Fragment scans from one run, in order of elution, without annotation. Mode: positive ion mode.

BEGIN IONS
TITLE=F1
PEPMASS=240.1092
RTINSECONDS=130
204.0840 100
168.0902 100
154.0666 100
152.0465 50
139.0849 50
135.0559 50
127.0552 100
127.0505 50
112.0557 50
110.0212 50
109.0432 50
98.9715 50
59.0481 50
45.0302 50
END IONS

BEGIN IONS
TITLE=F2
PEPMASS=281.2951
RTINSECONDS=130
256.2978 100
150.0208 100
148.0189 100
136.0638 100
116.0505 100
88.0192 100
84.0647 100
79.0501 100
72.0424 100
59.9880 100
END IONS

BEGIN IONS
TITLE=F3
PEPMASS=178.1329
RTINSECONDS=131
178.1342 100
163.1300 33
136.1179 33
136.1081 67
120.0768 33
102.0525 33
95.0411 33
91.0521 67
85.0235 33
END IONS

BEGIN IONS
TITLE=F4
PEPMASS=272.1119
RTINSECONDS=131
230.1343 100
165.9872 33
150.9845 67
141.0991 33
120.0475 67
95.0835 33
90.0559 67
86.1023 33
83.0859 33
71.0832 33
70.0667 100
70.0597 33
69.0682 33
57.0653 33
END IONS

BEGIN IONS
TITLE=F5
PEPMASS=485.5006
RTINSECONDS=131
256.2642 100
212.2298 33
END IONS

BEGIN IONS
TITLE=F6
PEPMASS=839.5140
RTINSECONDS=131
839.5187 71
781.5505 18
780.4902 18
754.5787 36
754.5479 100
754.5092 71
184.0777 36
END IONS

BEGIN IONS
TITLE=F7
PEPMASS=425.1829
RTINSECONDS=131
335.0917 33
160.0505 33
160.0309 33
59.0611 100
59.0568 100
END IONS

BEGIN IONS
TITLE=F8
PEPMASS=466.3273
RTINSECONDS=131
294.3031 100
104.1069 100
END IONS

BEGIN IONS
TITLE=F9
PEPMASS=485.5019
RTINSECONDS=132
485.5089 100
212.2319 50
89.0638 50
END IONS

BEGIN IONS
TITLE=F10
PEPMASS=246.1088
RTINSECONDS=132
142.1577 100
116.0505 67
99.0484 67
88.0773 67
87.0319 67
83.0808 67
81.0706 67
76.0212 67
72.0807 67
70.0679 100
69.0682 100
59.0006 67
58.9941 67
55.0568 67
END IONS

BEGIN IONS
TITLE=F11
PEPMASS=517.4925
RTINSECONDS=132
272.2573 100
224.2399 50
END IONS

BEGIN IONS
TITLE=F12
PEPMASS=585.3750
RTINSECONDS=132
585.3712 100
583.5129 10
485.3789 10
485.3417 10
372.2508 10
177.1116 10
END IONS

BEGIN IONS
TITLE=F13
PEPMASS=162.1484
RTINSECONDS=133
134.0779 100
134.0682 100
107.0669 100
88.0759 100
83.0500 67
80.0553 100
80.0477 67
70.0726 67
69.0331 33
68.0536 33
56.0465 67
55.0172 33
42.0323 33
41.0371 33
END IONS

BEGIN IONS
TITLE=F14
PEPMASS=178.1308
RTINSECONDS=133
163.1354 33
148.1028 33
137.1083 33
136.1114 67
121.0859 67
106.0645 67
91.0508 100
85.0235 33
60.0403 33
58.9931 33
58.0653 33
END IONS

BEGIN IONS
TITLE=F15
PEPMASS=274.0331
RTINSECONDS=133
256.2619 35
230.2558 9
212.2401 100
110.0301 9
106.0805 18
102.0908 18
88.0773 27
71.0832 9
70.0679 18
60.0479 9
57.0716 27
44.0502 9
43.0515 9
END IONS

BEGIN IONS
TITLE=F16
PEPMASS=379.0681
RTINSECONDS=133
295.0750 25
238.0395 25
238.0286 50
204.0058 100
89.0585 25
45.0369 50
END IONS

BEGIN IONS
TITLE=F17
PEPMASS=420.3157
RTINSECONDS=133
321.1964 100
165.0453 100
END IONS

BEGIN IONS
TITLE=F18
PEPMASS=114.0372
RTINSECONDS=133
79.0577 100
69.0706 50
44.0484 50
44.0149 50
43.0276 50
END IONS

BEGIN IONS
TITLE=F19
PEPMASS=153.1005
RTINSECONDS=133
153.0986 33
135.0627 100
123.0921 33
108.0566 33
107.0394 33
84.0778 33
78.0414 33
70.0610 33
58.0589 33
56.0518 33
END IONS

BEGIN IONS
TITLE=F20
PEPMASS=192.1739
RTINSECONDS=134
192.1724 67
146.0392 67
128.0457 67
121.0907 67
119.0750 33
119.0474 33
118.0560 33
107.0670 33
105.0656 33
80.0516 100
71.0809 33
60.0458 33
43.0589 33
41.0344 33
END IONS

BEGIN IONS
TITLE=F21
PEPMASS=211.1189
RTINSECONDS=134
211.1199 18
169.0739 18
165.1159 24
139.1017 30
138.0562 6
124.0497 6
122.0699 30
98.9898 6
81.0441 100
71.0477 6
59.0568 6
55.0548 12
54.0315 6
43.0562 6
END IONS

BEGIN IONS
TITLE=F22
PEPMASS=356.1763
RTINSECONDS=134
252.1487 100
133.0760 100
83.0834 100
END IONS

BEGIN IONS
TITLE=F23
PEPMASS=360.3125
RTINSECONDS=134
287.1110 50
202.1917 100
202.1657 50
142.1562 100
69.0682 50
END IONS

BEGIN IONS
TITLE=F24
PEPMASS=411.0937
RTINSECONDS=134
204.0061 100
203.9940 100
113.0025 50
112.9890 50
75.0418 75
57.0685 25
END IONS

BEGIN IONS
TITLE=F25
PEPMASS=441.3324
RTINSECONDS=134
338.3022 33
102.0909 100
END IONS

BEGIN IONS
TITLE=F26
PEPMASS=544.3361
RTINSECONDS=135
544.3299 100
485.2989 33
485.2865 100
485.2556 100
485.2339 67
339.2955 33
339.2800 33
184.0664 100
104.1027 67
END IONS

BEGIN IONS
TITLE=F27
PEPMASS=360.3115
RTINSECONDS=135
285.1310 33
272.0813 67
270.1031 33
216.1911 33
204.0883 33
202.1816 100
184.1712 33
158.1541 33
156.1652 33
142.1561 100
116.0476 33
114.1271 33
99.0401 33
44.0494 33
END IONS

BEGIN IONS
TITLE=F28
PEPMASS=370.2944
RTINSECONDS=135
370.2962 100
220.0534 50
219.0498 100
205.0309 50
204.0301 50
163.0350 50
162.0390 100
160.0471 50
135.1182 50
117.0732 50
116.0294 100
106.0487 50
85.0249 100
70.0645 50
END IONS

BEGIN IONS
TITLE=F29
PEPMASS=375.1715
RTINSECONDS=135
326.1518 50
272.1903 50
272.1671 100
272.1462 50
240.1495 100
223.1094 50
223.0905 50
171.1228 50
153.0950 50
86.0959 50
85.0275 50
72.0855 50
70.0656 50
40.9597 50
END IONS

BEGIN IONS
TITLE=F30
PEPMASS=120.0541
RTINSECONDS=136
120.0507 100
103.0516 25
93.0461 50
77.0367 25
65.0390 25
END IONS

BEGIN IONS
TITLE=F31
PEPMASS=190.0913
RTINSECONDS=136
160.0897 50
160.0684 50
155.0643 100
145.0694 50
88.0734 50
66.0344 100
58.9910 50
END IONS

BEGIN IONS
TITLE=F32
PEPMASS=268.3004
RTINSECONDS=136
268.3025 50
167.0608 50
136.0574 100
136.0508 100
123.0453 50
83.0808 50
69.0659 50
59.0503 100
57.0674 50
END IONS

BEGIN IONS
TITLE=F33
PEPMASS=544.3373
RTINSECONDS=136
544.3298 100
526.3280 25
526.2861 25
485.2988 50
485.2555 99
339.2669 25
185.1145 25
184.0854 25
184.0740 75
146.9849 25
146.9798 50
104.1041 75
86.0920 25
END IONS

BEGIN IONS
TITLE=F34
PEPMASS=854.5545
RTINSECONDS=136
854.5491 100
796.5150 4
795.5357 4
795.4445 9
671.5149 4
END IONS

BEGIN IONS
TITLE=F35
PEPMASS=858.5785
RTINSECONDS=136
858.5712 100
854.5326 13
799.5597 13
799.4525 13
798.5190 13
742.5226 13
740.5405 13
184.0664 26
END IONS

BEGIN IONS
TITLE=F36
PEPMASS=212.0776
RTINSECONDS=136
170.0764 15
166.1156 15
153.0705 30
137.0424 100
125.0657 45
123.0670 15
110.0330 15
109.0491 30
107.0334 15
95.0164 15
89.0585 30
81.0440 30
END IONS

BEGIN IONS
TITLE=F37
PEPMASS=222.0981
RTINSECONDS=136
165.0668 100
159.0617 25
137.0392 12
135.0478 12
133.0385 12
131.0685 12
126.0640 12
120.0829 12
120.0413 12
98.9827 25
98.9729 62
95.0410 12
87.0450 37
54.9848 12
END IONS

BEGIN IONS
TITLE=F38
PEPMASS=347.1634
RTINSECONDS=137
244.1618 67
244.1464 67
244.1289 67
212.1131 100
184.1291 100
184.1176 67
137.0918 67
116.0126 33
107.0800 33
97.0710 33
97.0129 33
91.0561 33
86.0019 33
67.0510 33
END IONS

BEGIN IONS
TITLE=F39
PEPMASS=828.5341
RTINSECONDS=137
828.5449 100
825.9502 4
811.4955 4
811.4675 4
769.5363 4
769.4778 16
769.4427 19
769.4116 4
768.6049 4
768.5270 4
END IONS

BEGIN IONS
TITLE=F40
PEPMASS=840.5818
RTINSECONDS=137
840.5854 100
782.6033 2
782.5562 7
781.5737 2
781.5384 5
781.4991 14
780.5056 2
779.5283 2
755.5592 2
755.5438 7
755.5128 2
184.0699 10
184.0585 2
86.0945 2
END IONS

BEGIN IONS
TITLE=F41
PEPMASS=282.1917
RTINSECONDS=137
239.0681 33
150.0759 100
97.1043 33
89.0598 33
89.0545 33
89.0160 33
73.0598 33
END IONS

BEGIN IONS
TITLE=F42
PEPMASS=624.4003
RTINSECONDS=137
606.3353 50
367.1414 50
335.1147 50
334.2920 50
295.0966 50
258.2678 100
242.2443 50
160.0397 50
END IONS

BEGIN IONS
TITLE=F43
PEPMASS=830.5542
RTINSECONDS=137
830.5605 100
816.6436 12
816.6114 10
816.5512 2
816.5351 7
813.5464 2
773.2050 2
771.5256 5
771.4632 19
770.4448 2
757.4917 2
647.5097 5
184.0757 10
86.0906 2
END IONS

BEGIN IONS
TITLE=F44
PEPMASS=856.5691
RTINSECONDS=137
856.5702 100
830.5362 7
798.5101 4
797.5533 4
797.5097 19
797.4661 15
771.5413 4
771.4905 7
755.5630 4
184.0776 4
184.0661 4
END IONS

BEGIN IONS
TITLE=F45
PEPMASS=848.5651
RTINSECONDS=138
846.5986 25
846.5536 50
790.5971 50
790.5536 50
789.4833 75
788.5084 25
227.1873 25
185.0782 50
184.0759 100
END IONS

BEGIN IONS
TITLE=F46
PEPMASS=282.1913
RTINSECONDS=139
236.0707 33
166.1248 33
153.1332 33
150.0777 67
133.0807 33
89.0585 100
83.0897 33
45.0312 67
END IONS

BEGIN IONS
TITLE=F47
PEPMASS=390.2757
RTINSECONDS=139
390.2794 40
312.1544 20
292.3153 60
292.2913 100
292.2625 20
188.0820 20
81.0656 20
END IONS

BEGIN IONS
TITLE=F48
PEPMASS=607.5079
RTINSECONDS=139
607.5161 67
279.2765 100
184.0662 33
183.1123 33
135.1066 33
121.1014 67
117.0640 33
109.1005 33
107.0858 67
97.0586 33
95.0835 33
83.0885 67
69.0308 33
67.0488 33
END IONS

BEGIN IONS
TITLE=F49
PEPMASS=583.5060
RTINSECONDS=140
279.2812 100
184.0701 50
107.0858 50
69.0331 50
END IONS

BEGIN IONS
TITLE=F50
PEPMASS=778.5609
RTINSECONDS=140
762.5787 30
719.4612 15
637.5402 15
415.3060 15
414.2957 15
392.3113 15
392.2946 15
388.2859 15
387.3008 22
387.2814 22
386.2700 15
385.2819 15
184.0739 100
86.0984 7
END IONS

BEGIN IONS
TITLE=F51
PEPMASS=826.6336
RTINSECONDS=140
823.6583 25
823.6261 25
823.5978 25
823.5535 25
768.6132 25
768.5664 25
767.5499 25
767.5110 50
767.4993 100
767.4332 50
643.4579 25
184.0815 25
184.0739 100
86.0971 25
END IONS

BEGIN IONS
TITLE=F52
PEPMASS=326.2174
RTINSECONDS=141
238.1154 67
133.0840 33
89.0598 100
59.0481 33
45.0387 67
END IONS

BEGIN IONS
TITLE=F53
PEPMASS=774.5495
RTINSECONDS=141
772.2014 5
772.1702 5
770.6051 17
770.5661 5
770.5232 5
633.5511 8
633.5264 8
633.5016 5
390.2904 42
385.2763 64
186.0735 5
185.0800 10
184.0757 100
44.0465 3
END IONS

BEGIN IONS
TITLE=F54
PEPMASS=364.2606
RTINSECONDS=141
364.2635 34
266.2759 100
232.1661 17
161.0868 17
89.0585 34
END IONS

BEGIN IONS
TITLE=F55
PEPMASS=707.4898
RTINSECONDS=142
676.4177 6
185.0800 11
184.0739 100
END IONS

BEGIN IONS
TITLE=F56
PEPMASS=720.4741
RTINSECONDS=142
720.4720 13
718.3161 3
718.2747 3
707.5477 6
186.0755 6
185.0877 10
185.0667 6
185.0456 3
184.0758 100
END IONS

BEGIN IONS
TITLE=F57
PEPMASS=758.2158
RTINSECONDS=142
746.5983 5
184.0720 100
86.0959 2
END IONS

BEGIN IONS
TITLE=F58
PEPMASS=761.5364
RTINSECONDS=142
185.0762 9
184.0720 100
END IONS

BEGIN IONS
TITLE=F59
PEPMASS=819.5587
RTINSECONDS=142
785.5079 6
782.5608 100
761.5898 11
760.5702 6
760.4268 6
723.5077 11
723.4699 11
678.5684 17
678.5391 11
185.0762 6
184.0739 54
END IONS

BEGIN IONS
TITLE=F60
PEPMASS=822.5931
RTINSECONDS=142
822.5862 100
820.6327 4
820.5643 4
763.5455 9
763.4601 14
763.4213 9
681.5549 4
639.5573 4
635.4664 4
551.3715 4
185.0705 2
184.0682 58
86.0972 2
58.0632 2
END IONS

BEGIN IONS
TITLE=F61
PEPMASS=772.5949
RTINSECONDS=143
772.6040 100
744.5954 5
185.0762 3
184.0701 78
END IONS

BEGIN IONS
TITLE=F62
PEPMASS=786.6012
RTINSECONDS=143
786.5992 100
184.0739 51
END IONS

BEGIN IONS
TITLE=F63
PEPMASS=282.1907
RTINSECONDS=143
244.1380 50
242.1221 25
241.9429 25
241.8795 25
241.2985 25
241.0781 25
150.0778 25
133.0938 25
133.0857 50
97.1030 25
89.0692 75
81.0656 25
73.0659 25
45.0360 100
END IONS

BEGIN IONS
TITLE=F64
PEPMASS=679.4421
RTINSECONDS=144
679.4474 31
662.4133 16
647.5034 16
185.0706 31
184.0874 31
184.0759 100
133.0825 16
89.0612 16
END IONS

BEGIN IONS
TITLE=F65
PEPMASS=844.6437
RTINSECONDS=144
844.6370 31
786.6744 10
786.5996 100
786.5681 42
785.5870 10
774.6133 56
774.5624 42
774.5194 10
703.5803 10
661.5600 10
184.0854 31
184.0778 42
86.0881 10
END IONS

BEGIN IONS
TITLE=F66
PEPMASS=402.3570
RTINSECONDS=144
402.3617 13
283.2832 39
283.2713 100
283.2548 39
END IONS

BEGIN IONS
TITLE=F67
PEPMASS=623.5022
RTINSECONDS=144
313.2754 50
185.0801 50
184.0721 100
END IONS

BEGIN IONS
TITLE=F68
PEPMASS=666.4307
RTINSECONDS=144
666.4375 64
650.4532 13
184.0664 100
177.1080 13
END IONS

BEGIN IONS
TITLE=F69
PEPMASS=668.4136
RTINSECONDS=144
668.4233 50
594.3577 25
361.2876 25
184.0759 100
END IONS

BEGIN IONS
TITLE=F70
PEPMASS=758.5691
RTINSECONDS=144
758.5683 100
184.0721 71
END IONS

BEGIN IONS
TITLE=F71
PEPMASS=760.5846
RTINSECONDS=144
760.5822 100
184.0721 66
END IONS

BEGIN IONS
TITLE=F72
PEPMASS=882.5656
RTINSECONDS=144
882.5604 100
790.5970 19
752.5041 19
752.4540 28
724.4609 28
723.4362 19
649.5074 19
425.2159 19
366.1894 19
354.1278 9
296.1311 9
222.0947 19
222.0695 9
184.0816 82
END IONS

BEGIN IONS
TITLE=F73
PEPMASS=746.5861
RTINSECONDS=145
746.5837 100
184.0741 94
END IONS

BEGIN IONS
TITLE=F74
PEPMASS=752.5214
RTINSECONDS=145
752.5276 100
746.5837 46
746.5414 17
693.4750 18
693.4269 16
611.5308 12
569.4681 7
392.2951 7
390.2715 7
389.2894 10
363.2858 12
361.2958 7
361.2691 10
184.0798 39
END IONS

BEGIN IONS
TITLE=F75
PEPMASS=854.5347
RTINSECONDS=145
854.5248 64
764.6299 18
764.5950 18
764.5639 18
623.5222 27
480.2448 9
452.1969 9
425.2277 18
425.1900 9
366.1976 9
354.1385 9
341.1099 9
222.0906 9
184.0703 100
END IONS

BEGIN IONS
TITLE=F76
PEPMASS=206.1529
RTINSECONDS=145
123.0688 9
115.0583 9
105.0757 9
105.0627 9
86.0986 100
82.9976 9
58.0675 9
END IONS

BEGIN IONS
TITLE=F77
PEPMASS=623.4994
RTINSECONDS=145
623.5046 100
339.2930 17
313.2631 9
185.0687 9
184.0722 34
149.1291 9
145.0966 9
93.0679 9
71.0833 9
END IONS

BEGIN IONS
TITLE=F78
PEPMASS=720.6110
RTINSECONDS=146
718.5465 7
186.0795 6
186.0680 3
185.0783 6
184.0741 100
END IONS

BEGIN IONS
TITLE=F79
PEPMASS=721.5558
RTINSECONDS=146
719.2850 3
597.4831 6
597.4625 6
186.0814 9
186.0699 6
185.0802 19
184.0760 100
125.0015 3
104.1114 3
104.1013 3
86.0986 3
END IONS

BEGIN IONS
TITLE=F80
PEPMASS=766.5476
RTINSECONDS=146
766.5546 98
754.5412 41
754.5103 11
707.4774 6
707.4475 6
695.4896 8
695.4599 8
695.4377 6
625.5344 100
463.3299 6
341.2942 6
339.3008 6
339.2749 6
184.0703 27
END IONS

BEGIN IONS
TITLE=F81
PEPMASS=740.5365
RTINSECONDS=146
723.4244 23
681.4961 33
681.4080 6
599.5073 100
557.4561 7
313.2726 10
265.1696 4
221.1364 7
184.0701 10
177.1116 7
175.0940 6
146.9797 4
133.0856 15
89.0559 7
END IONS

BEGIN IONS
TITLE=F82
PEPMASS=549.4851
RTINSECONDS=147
549.5053 50
549.4921 100
END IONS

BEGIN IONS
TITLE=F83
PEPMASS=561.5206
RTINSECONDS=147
279.2554 100
121.0968 100
109.1005 100
69.0320 100
END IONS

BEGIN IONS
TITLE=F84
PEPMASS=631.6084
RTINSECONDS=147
603.5258 100
265.2566 33
END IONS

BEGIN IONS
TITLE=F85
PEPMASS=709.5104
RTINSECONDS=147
692.5605 50
692.5420 25
692.5198 25
692.4940 25
692.4717 25
186.0754 75
185.0896 25
185.0781 75
184.0758 100
184.0586 25
END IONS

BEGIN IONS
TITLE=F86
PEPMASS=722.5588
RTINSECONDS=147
722.5554 100
709.5300 10
364.2609 29
359.2576 49
186.0831 19
185.0762 39
184.0758 65
END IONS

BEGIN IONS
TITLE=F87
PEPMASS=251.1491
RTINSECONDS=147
110.0699 100
98.9827 20
59.0471 80
END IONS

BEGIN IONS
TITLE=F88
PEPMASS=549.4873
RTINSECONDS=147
549.4855 100
185.0723 11
184.0720 21
135.1099 11
121.0983 11
111.1132 11
99.1198 11
97.1002 11
95.0890 11
95.0808 11
85.1000 21
83.0821 21
81.0656 11
71.0832 11
END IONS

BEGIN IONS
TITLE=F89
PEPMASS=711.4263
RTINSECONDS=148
652.4900 100
652.4648 67
587.4879 33
575.5162 67
575.4959 67
528.4576 33
184.0663 33
162.9632 67
END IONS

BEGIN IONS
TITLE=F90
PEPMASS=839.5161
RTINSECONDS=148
754.5635 100
754.5210 61
754.4902 33
726.5383 22
726.4929 11
695.4628 22
667.4133 11
562.2906 11
511.3832 11
263.0549 11
262.0576 11
185.0723 11
184.0758 22
184.0644 11
END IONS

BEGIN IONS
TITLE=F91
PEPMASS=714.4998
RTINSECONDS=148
714.4908 88
706.5425 100
706.4790 16
655.4655 52
655.4115 25
573.5222 16
573.4987 63
531.4434 16
531.4078 8
509.4879 8
468.3094 8
351.3011 8
184.0739 70
86.0919 8
END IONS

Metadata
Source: Homo sapiens
Instrument: ABI Sciex 6600 TripleTOF
Sample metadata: material: Cultured cells; strain: PLC/PRF/5 (PLC) hepatocellular carcinoma cell line; genotype: wild type; chromatography: HILIC; ACQUITY UPLC BEH Amide (100 x 2.1mm,1.7um)
Study: A Mammalian Conserved Circular RNA CircLARP2 Regulates Hepatocellular Carcinoma Metastasis and Lipid Metabolism (Part 1)
Accession: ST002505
